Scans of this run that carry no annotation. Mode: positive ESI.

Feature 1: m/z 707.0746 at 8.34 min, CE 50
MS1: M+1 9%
94.5875  91.5
125.0357  82.7
126.7652  86.5
127.4493  85.4
127.4685  84.0
612.5351  100.0
701.1977  91.5

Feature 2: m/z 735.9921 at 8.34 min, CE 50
99.0739  100.0
159.5884  94.9
244.7437  85.4

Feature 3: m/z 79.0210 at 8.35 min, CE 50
63.9977  18.5
79.0211  100.0

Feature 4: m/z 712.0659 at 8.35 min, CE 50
98.5938  79.5
144.9855  91.6
152.0537  93.9
201.1630  81.4
228.4173  100.0

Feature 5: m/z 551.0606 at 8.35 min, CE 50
78.3115  75.3
88.4897  84.1
127.9158  100.0

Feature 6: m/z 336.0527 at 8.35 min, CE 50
53.7592  76.7
59.2725  68.1
66.6915  68.6
69.9474  69.9
80.5519  89.2
237.2068  100.0

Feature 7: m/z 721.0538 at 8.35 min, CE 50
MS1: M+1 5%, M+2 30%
84.6372  93.8
115.9125  89.1
120.0307  81.2
123.3838  88.2
207.3860  100.0

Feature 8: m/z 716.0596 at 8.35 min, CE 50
89.0064  77.1
208.2447  87.3
428.1448  96.4
474.5495  100.0
612.9991  97.3
672.4916  92.3

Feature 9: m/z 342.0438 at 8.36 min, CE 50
79.1045  94.1
93.8088  100.0

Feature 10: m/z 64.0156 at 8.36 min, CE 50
42.1779  100.0
52.9324  85.5

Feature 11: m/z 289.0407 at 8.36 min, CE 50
71.3124  83.2
120.1599  93.7
122.9295  85.3
132.2454  94.1
146.7149  100.0
214.9728  89.3

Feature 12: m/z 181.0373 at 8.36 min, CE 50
47.3635  94.8
48.1687  94.6
49.3857  96.4
52.7365  85.5
54.7327  90.5
55.0092  100.0
62.1786  92.3
86.9102  89.1
153.0400  88.7

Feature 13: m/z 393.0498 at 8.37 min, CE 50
96.7430  99.4
166.7638  95.7
203.5788  100.0
373.8024  97.4

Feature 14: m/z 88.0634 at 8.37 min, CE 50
43.0178  48.5
52.9491  30.4
70.0652  100.0

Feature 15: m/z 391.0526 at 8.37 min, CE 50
53.9891  97.5
72.7286  100.0
123.2186  93.6
142.1198  84.9
163.3498  82.1
181.6942  83.3

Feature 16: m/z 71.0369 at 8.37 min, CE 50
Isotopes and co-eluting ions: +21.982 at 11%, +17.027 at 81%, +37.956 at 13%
70.9451  100.0

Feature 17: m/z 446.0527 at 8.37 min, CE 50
94.7770  100.0
244.8905  85.7
260.5735  87.3
392.2029  84.5

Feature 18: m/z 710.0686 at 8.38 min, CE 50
91.6216  83.5
91.9819  81.6
94.4883  91.7
228.4290  100.0
299.0714  95.9

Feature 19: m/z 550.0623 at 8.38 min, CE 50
75.1375  74.8
115.4791  72.9
118.0919  100.0
142.5597  74.1
170.3748  79.2
183.4414  80.8
305.1664  95.8
328.6277  74.0
338.8553  96.1

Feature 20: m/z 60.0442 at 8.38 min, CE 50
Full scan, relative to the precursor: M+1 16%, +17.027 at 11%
42.0338  1.6
42.8505  1.3
43.0178  35.6
50.8388  1.4
60.0443  100.0

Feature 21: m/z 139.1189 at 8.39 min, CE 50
72.9140  31.2
92.1102  100.0
98.0967  40.4
111.0916  58.3

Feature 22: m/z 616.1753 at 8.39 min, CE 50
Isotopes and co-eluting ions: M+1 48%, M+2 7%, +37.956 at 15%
101.0842  22.6
102.9007  21.5
308.2576  23.1
415.7543  23.5
460.6765  21.5
497.1432  55.7
498.1542  41.6
557.1646  77.5
616.1746  100.0

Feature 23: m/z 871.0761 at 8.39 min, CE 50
130.6436  81.9
130.6595  79.8
147.2685  75.8
154.2506  100.0
197.3408  93.8
359.1321  81.8

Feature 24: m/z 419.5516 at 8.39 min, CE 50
53.8300  91.2
58.3684  86.9
59.9965  91.8
86.6514  87.9
92.6321  83.8
100.1865  84.8
102.4003  93.0
103.0062  85.9
204.2729  100.0

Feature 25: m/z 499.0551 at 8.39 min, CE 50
79.7803  81.9
95.0599  90.1
100.5076  80.1
396.8995  100.0
449.8208  81.7

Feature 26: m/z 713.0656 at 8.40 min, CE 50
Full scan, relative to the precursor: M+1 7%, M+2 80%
77.2658  85.4
91.2441  82.7
94.2386  96.1
124.4936  88.9
135.8679  100.0
200.8653  90.4
220.7748  96.2

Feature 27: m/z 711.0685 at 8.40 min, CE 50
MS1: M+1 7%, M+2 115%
179.9419  83.2
190.8675  77.6
213.1966  91.3
235.8210  80.6
287.2299  100.0
297.1212  89.8
341.1282  82.3

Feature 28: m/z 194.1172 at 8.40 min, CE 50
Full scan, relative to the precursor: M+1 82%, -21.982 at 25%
55.1207  21.9
58.0652  43.3
78.1770  23.7
85.4919  24.0
135.0443  100.0
194.1176  64.6

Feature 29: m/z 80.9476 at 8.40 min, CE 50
54.7653  6.9
80.9477  100.0

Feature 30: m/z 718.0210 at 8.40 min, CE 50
88.2817  99.1
100.1736  91.6
102.5223  79.9
122.9643  92.8
133.2946  100.0
189.1253  81.2
447.1414  90.1

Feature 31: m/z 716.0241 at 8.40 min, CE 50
77.8248  87.5
93.4724  89.6
93.6768  91.2
94.5347  81.5
201.5066  99.7
215.0851  89.5
264.5891  100.0
303.5472  99.7
438.3747  99.7

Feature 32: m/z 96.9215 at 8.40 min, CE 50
41.4250  92.2
50.2856  93.7
85.5817  100.0

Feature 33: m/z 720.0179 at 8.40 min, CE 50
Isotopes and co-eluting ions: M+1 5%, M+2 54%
78.9738  100.0
121.0585  74.2
522.6665  86.7
530.0295  81.0
718.0735  87.4

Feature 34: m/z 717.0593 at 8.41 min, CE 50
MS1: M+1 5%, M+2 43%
80.2750  100.0
102.2456  98.4
188.0956  99.1
228.1306  91.5
334.5556  95.4
466.3394  85.1

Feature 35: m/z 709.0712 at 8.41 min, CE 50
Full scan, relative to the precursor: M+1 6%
88.1477  93.5
110.3734  82.3
421.0688  100.0
426.8822  96.2

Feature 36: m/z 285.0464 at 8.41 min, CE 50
69.6268  88.2
78.1971  95.6
128.7200  100.0

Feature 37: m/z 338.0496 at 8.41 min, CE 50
57.5108  89.2
88.3372  78.6
95.9496  94.5
123.4100  100.0
143.5935  95.7

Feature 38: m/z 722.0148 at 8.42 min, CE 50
80.9477  100.0
254.3166  62.9
324.7486  64.4
359.1139  65.3

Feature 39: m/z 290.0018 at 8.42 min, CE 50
66.3464  84.4
73.7015  89.2
94.1185  100.0
153.5868  80.9

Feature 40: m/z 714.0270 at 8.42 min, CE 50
88.5023  100.0
130.6213  87.2
135.1929  91.0
150.7327  89.7
221.7094  94.9

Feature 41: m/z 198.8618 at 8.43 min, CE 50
74.0966  18.6
80.9477  100.0
82.9447  43.8
99.0993  6.1

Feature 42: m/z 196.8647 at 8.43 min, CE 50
49.4320  5.6
61.6947  4.6
78.4909  5.4
80.9477  100.0
92.4964  5.4
133.8813  5.2
139.4016  5.4

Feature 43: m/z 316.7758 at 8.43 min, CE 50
66.7106  6.3
66.8953  6.8
73.6217  7.0
80.9477  100.0
82.9449  73.7
211.3157  6.5

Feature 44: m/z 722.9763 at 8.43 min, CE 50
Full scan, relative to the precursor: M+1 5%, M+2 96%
80.9477  82.2
90.9374  100.0
137.6601  78.1
144.6881  89.0
267.4568  79.3
629.2477  85.9

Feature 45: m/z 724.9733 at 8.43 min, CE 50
80.9477  100.0
82.9444  57.6
230.9146  63.1
333.7775  70.2
651.5437  67.0

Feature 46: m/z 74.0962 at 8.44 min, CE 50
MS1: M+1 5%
46.0650  10.7
74.0963  100.0

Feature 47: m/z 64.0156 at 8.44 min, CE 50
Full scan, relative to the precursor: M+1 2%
53.3570  9.9
61.0334  11.6
64.0157  100.0

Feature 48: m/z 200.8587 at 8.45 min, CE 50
56.1086  15.8
80.9479  56.9
82.9448  100.0
100.0446  12.4
149.6219  13.4

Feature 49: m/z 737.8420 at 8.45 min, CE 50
94.1378  85.7
113.6684  100.0
327.0228  85.5
343.7889  99.6

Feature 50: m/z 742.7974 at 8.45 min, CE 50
80.9476  100.0
82.9447  28.6
113.8695  21.1
612.3074  23.5

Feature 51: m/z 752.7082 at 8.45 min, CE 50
80.9475  100.0
82.9451  17.0
94.4017  18.0
131.4176  15.7
172.1532  14.1
283.4374  18.2

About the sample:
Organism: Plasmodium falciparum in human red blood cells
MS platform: Thermo Orbitrap Exploris 240
Run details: strain: PfD7-GFP; health: infected; time: 12 h; treatment: vehicle (DMSO); material: red blood cells; chromatography: HILIC; Atlantis Premier BEH Z-HILIC (100 x 2.1mm, 1.7um)
Title: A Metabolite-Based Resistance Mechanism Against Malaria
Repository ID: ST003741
